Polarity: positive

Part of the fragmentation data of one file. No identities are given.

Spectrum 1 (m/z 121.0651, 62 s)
strong (>30%): 121.0651

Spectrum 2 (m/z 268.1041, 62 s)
strong (>30%): 268.1041

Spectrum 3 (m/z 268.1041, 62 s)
strong (>30%): 136.0619
medium (5-30%): 268.1041

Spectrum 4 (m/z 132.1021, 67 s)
strong (>30%): 132.1021
weak (<5%): 128.1073

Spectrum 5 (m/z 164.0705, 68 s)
strong (>30%): 164.0706
weak (<5%): 162.0761

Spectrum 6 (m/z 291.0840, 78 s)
strong (>30%): 291.0840

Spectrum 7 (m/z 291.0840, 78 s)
strong (>30%): 291.0841
medium (5-30%): 252.8055 106.8619 180.0384 240.9918 110.0985

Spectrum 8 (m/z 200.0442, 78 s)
strong (>30%): 200.0442

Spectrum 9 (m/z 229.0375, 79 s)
strong (>30%): 229.0374

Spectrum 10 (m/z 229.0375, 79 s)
strong (>30%): 142.0864 72.9375 205.9511 107.9508 70.0657

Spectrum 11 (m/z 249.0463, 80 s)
strong (>30%): 249.0463
medium (5-30%): 247.0426

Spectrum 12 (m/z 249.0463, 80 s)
strong (>30%): 129.0034 189.0244 147.0139 143.0190 249.0456 155.0190
medium (5-30%): 159.0138 173.0298 101.0089 161.0296 171.0139 119.0193 221.0506 131.0193 177.0245 113.0087 153.0034 207.0350 231.0354
weak (<5%): 185.0300 167.0188 141.0036 219.0352 183.0142
